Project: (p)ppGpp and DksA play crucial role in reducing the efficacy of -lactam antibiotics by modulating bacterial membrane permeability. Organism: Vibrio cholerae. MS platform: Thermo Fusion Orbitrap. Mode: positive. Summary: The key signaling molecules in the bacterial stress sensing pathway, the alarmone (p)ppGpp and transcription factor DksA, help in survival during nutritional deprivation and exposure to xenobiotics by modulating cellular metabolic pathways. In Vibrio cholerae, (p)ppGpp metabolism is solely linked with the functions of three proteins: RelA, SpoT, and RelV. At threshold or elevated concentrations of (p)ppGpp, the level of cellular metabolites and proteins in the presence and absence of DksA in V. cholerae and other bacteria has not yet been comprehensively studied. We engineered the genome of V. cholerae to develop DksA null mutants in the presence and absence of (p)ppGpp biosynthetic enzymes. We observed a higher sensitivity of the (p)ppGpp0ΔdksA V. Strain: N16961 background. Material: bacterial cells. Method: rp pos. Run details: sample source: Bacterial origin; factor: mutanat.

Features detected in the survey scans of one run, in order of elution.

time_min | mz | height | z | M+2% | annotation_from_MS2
4.59 | 404.6823 | 8.5e4 | - | - |
4.59 | 367.6408 | 6.0e4 | 2 | - |
4.59 | 260.1605 | 4.3e4 | - | - |
4.62 | 463.2400 | 2.1e5 | - | - |
4.62 | 362.1923 | 9.1e4 | - | - |
4.62 | 318.2024 | 4.7e4 | - | - |
4.65 | 525.1829 | 1.4e5 | 1 | - |
4.68 | 219.1339 | 8.9e4 | - | - | Serylleucine, C9H18N2O4 [M+H]+
4.74 | 648.2726 | 1.3e6 | 1 | - | C26H42N5O14+
4.74 | 670.2544 | 1.6e5 | - | - |
4.74 | 233.1496 | 5.2e4 | - | - |
4.74 | 461.2243 | 4.5e4 | - | - |
4.77 | 362.1382 | 4.7e4 | - | - |
4.80 | 260.1605 | 1.4e5 | - | - | C11H22N3O4+
4.83 | 688.1562 | 1.4e5 | - | - | C21H35N7O13P2S [M+H]+
4.83 | 460.2767 | 4.0e4 | - | - |
4.86 | 255.0588 | 1.3e5 | 1 | - | C8H12N2NaO6+
4.86 | 203.1390 | 6.4e4 | - | - |
4.86 | 233.0768 | 5.1e4 | 1 | - |
4.89 | 302.1962 | 3.2e5 | - | - |
4.89 | 600.3102 | 6.2e4 | 2 | - |
4.89 | 346.1973 | 4.0e4 | - | - |
4.92 | 220.1180 | 2.4e5 | - | - | pantothenic acid, C9H17NO5 [M+H]+
4.92 | 242.0999 | 1.5e5 | - | - |
4.92 | 189.1234 | 7.0e4 | - | - | C8H17N2O3+
4.95 | 233.1496 | 2.5e5 | - | - |
4.95 | 209.0421 | 1.8e5 | - | - |
4.95 | 169.0496 | 9.8e4 | - | - |
4.95 | 497.1160 | 7.2e4 | 2 | - |
4.97 | 671.8519 | 6.6e4 | - | - |
4.97 | 247.1289 | 5.3e4 | - | - |
4.97 | 403.1276 | 4.2e4 | - | - |
5.00 | 243.1829 | 9.8e4 | - | - |
5.00 | 261.1446 | 9.4e4 | - | - |
5.03 | 149.0026 | 9.7e4 | - | - |
5.03 | 332.1817 | 7.2e4 | 1 | - |
5.03 | 318.1660 | 4.6e4 | - | - |
5.06 | 360.2130 | 6.4e4 | - | - | C16H30N3O6+
5.09 | 163.9767 | 7.4e4 | - | - |
5.12 | 326.1098 | 2.3e6 | 1 | - |
5.12 | 348.0916 | 4.0e5 | - | - |
5.12 | 364.0655 | 5.6e4 | - | - |
5.15 | 401.7372 | 7.5e4 | - | - |
5.18 | 719.3097 | 2.0e6 | 1 | - |
5.18 | 311.0988 | 1.3e6 | 1 | - | C12H15N4O6+
5.18 | 333.0806 | 4.3e5 | 1 | - | C12H14N4NaO6+
5.18 | 534.2771 | 3.7e5 | - | - | C22H40N5O10+
5.18 | 231.1704 | 1.7e5 | - | - |
5.18 | 137.0459 | 1.1e5 | - | - |
5.18 | 349.0546 | 6.9e4 | - | - |
5.21 | 229.1547 | 2.4e5 | 1 | - |
5.27 | 730.2429 | 1.6e5 | 1 | - |
5.27 | 302.2075 | 1.6e5 | 1 | - |
5.27 | 365.6251 | 1.1e5 | 2 | - |
5.27 | 487.2877 | 1.1e5 | - | - | C21H39N6O7+
5.33 | 487.7615 | 7.8e4 | - | - |
5.33 | 445.2534 | 5.4e4 | 2 | - |
5.45 | 311.0986 | 4.2e4 | - | - |
5.48 | 205.0973 | 6.4e5 | 1 | - | Tryptophan, C11H12N2O2 [M+H]+
5.48 | 188.0706 | 2.2e5 | - | - | C11H10NO2+
5.48 | 231.1703 | 1.4e5 | - | - | C11H23N2O3+
5.48 | 293.1910 | 5.1e4 | 2 | - |
5.54 | 549.0782 | 1.6e5 | 2 | - |
5.54 | 728.2272 | 1.0e5 | 1 | - |
5.54 | 227.1754 | 4.2e4 | - | - |
5.54 | 364.6173 | 4.1e4 | 2 | - |
5.57 | 298.0970 | 5.9e5 | 1 | - | 5'-methylthioadenosine, C11H15N5O3S [M+H]+
5.57 | 473.2538 | 1.6e5 | 2 | - |
5.66 | 174.0220 | 5.9e4 | - | - | C6H8NO3S+
5.66 | 525.2601 | 5.6e4 | 2 | - |
5.66 | 350.5091 | 5.2e4 | - | - |
5.69 | 362.1923 | 6.7e4 | - | - | C15H28N3O7+
5.78 | 296.1356 | 1.0e6 | 1 | - |
5.78 | 396.5441 | 9.5e4 | 2 | - |
5.81 | 300.1918 | 1.1e5 | 1 | - | C14H26N3O4+
5.83 | 231.1704 | 5.0e5 | 1 | - | C11H23N2O3+
5.86 | 371.2170 | 5.4e5 | 3 | - |
5.86 | 556.3217 | 1.8e5 | 2 | - |
5.92 | 343.7079 | 1.1e5 | 2 | - |
5.98 | 137.1327 | 5.1e5 | - | - |
6.04 | 786.1644 | 9.6e4 | 1 | - |
6.04 | 449.2066 | 6.4e4 | - | - | C18H33N4O7S+
6.07 | 316.2231 | 1.1e5 | - | - | C15H30N3O4+
6.10 | 346.1974 | 8.9e5 | 1 | - |
6.10 | 305.1571 | 4.1e4 | - | - |
6.19 | 359.2290 | 5.6e4 | - | - |
6.25 | 316.2231 | 8.7e4 | - | - | C15H30N3O4+
6.25 | 819.4095 | 4.4e4 | - | - |
6.28 | 429.2345 | 5.4e4 | 1 | - |
6.28 | 125.0390 | 5.4e4 | - | - |
6.28 | 149.0234 | 4.1e4 | - | - |
6.34 | 245.1860 | 6.0e4 | - | - |
6.37 | 507.2121 | 6.9e4 | - | - | C20H35N4O9S+
6.40 | 447.2094 | 7.7e4 | 2 | - |
6.46 | 417.5493 | 7.3e4 | - | - |
6.46 | 450.2167 | 4.9e4 | 2 | - |
6.49 | 665.3176 | 7.4e4 | - | - |
6.51 | 674.3722 | 4.7e4 | - | - |
6.57 | 349.1834 | 4.3e4 | - | - |
6.60 | 457.1120 | 2.9e5 | 1 | - | flavin mononucleotide, C17H21N4O9P [M+H]+
6.60 | 479.0940 | 6.8e4 | - | - |
6.63 | 334.1762 | 5.7e4 | - | - |
6.66 | 452.2300 | 6.5e4 | 3 | - |
6.69 | 662.3179 | 5.8e4 | - | - |
6.69 | 332.2181 | 4.5e4 | - | - |
6.72 | 245.1861 | 6.1e5 | 1 | - |
6.72 | 558.3135 | 1.2e5 | 1 | - | C25H44N5O9+
6.78 | 414.8971 | 1.4e5 | 3 | - |
6.78 | 541.2800 | 1.1e5 | 2 | - |
6.81 | 745.3859 | 6.9e4 | 2 | - |
6.81 | 392.2181 | 6.2e4 | - | - |
6.96 | 359.2290 | 2.5e5 | 1 | - | C16H31N4O5+
6.99 | 445.2444 | 6.0e4 | 2 | - |
6.99 | 518.2823 | 4.4e4 | 1 | - |
6.99 | 388.2542 | 4.0e4 | - | - |
7.02 | 245.1860 | 4.6e4 | - | - | C12H25N2O3+
7.11 | 563.2728 | 4.0e4 | 3 | - |
7.14 | 377.1457 | 1.4e5 | - | - | Riboflavin, C17H20N4O6 [M+H]+
7.14 | 332.2181 | 9.9e4 | 1 | - |
7.14 | 340.2595 | 6.0e4 | - | - |
7.14 | 399.1276 | 4.4e4 | - | - |
7.14 | 362.2415 | 4.0e4 | - | - |
7.19 | 501.2528 | 6.5e4 | 3 | - |
7.19 | 573.7933 | 5.2e4 | 2 | - |
7.19 | 398.7558 | 4.0e4 | 2 | - |
7.22 | 360.2131 | 8.3e5 | 1 | - | C16H30N3O6+
7.25 | 446.2610 | 1.0e5 | 1 | - |
7.28 | 443.7661 | 5.7e5 | 2 | - |
7.28 | 432.2805 | 4.6e4 | - | - |
7.28 | 236.6784 | 4.2e4 | 2 | - |
7.34 | 379.2233 | 4.2e4 | 2 | - |
7.43 | 330.2388 | 8.3e4 | - | - |
7.46 | 714.8575 | 2.1e5 | 2 | - |
7.46 | 239.0890 | 8.3e4 | - | - |
7.55 | 87.0806 | 9.5e4 | - | - |
7.58 | 241.0683 | 1.5e5 | - | - |
7.58 | 572.3292 | 7.3e4 | 1 | - | C26H46N5O9+
7.58 | 236.1129 | 5.5e4 | - | - |
7.58 | 425.2759 | 5.3e4 | 1 | - | C21H37N4O5+
7.58 | 159.0652 | 4.8e4 | - | - |
7.61 | 586.6502 | 6.6e4 | - | - |
7.61 | 342.2388 | 6.5e4 | 1 | - | diprotin A, C17H31N3O4 [M+H]+
7.64 | 231.1704 | 5.0e4 | - | - | C11H23N2O3+
7.64 | 525.2882 | 4.8e4 | - | - |
7.64 | 520.3332 | 4.7e4 | - | - |
7.70 | 344.2545 | 6.2e4 | - | - |
7.70 | 262.0744 | 5.4e4 | - | - | C10H16NO5S+
7.73 | 771.3996 | 8.0e4 | 2 | - |
7.76 | 360.2130 | 7.9e4 | 1 | - |
7.76 | 614.8142 | 5.5e4 | 2 | - |
7.76 | 457.2480 | 5.1e4 | - | - |
7.76 | 197.0785 | 4.2e4 | - | - |
7.82 | 111.0806 | 8.9e4 | 1 | - | C7H11O+
7.82 | 875.4354 | 8.7e4 | - | - |
7.82 | 618.3248 | 5.4e4 | - | - |
7.84 | 199.0941 | 8.7e4 | 1 | - |
7.87 | 442.2784 | 4.8e4 | 3 | - |
7.90 | 662.9137 | 7.7e4 | 2 | - |
7.90 | 175.0359 | 4.7e4 | - | - | C6H11N2S2+
7.90 | 197.0178 | 4.1e4 | - | - |
7.93 | 611.1974 | 6.0e4 | - | - |
7.93 | 633.1792 | 4.3e4 | - | - |
7.96 | 558.8022 | 1.9e5 | 2 | - |
7.99 | 447.2451 | 5.3e4 | - | - |
8.02 | 694.3750 | 4.5e4 | 2 | - |
8.08 | 487.2189 | 7.6e5 | 1 | 4 | C24H31N4O7+
8.08 | 134.9966 | 1.2e5 | - | - |
8.08 | 288.2534 | 6.4e4 | 1 | - | C16H34NO3+
8.08 | 586.2074 | 4.8e4 | 2 | - |
8.11 | 321.1309 | 1.1e5 | 1 | - |
8.11 | 218.2115 | 8.1e4 | - | - |
8.14 | 441.3073 | 5.2e4 | 1 | - |
8.20 | 142.1227 | 6.4e4 | 1 | - |
8.23 | 304.2483 | 5.7e4 | 1 | - | C16H34NO4+
8.26 | 185.1150 | 7.8e5 | 1 | - |
8.26 | 163.1329 | 3.4e5 | 1 | - |
8.26 | 651.7276 | 1.1e5 | - | - |
8.26 | 103.0755 | 8.2e4 | - | - |
8.26 | 221.1536 | 6.2e4 | - | - | C14H21O2+
8.26 | 107.0704 | 6.1e4 | - | - |
8.26 | 459.2815 | 5.0e4 | - | - | C21H39N4O7+
8.29 | 223.1305 | 1.3e5 | 1 | - |
8.32 | 290.2690 | 5.6e4 | 1 | - |
8.35 | 701.4937 | 7.5e5 | 1 | 9 |
8.35 | 340.2596 | 5.5e5 | 2 | - |
8.35 | 679.5117 | 4.1e5 | 1 | 9 |
8.35 | 211.0941 | 1.7e5 | - | - |
8.35 | 362.2415 | 8.9e4 | - | - |
8.35 | 351.2505 | 8.6e4 | 2 | - |
8.35 | 780.4544 | 4.8e4 | - | - |
8.38 | 116.9860 | 2.7e5 | - | - |
8.38 | 841.4123 | 6.2e4 | 1 | - |
8.44 | 217.0472 | 1.0e5 | - | - |
8.44 | 163.0390 | 5.3e4 | - | - |
8.44 | 729.8975 | 4.5e4 | - | - |
8.47 | 197.0784 | 4.9e4 | - | - |
8.50 | 301.1687 | 4.1e4 | - | - |
8.52 | 150.9689 | 9.1e4 | - | - |
8.52 | 83.0857 | 5.6e4 | - | - |
8.55 | 132.9584 | 2.2e5 | - | - |
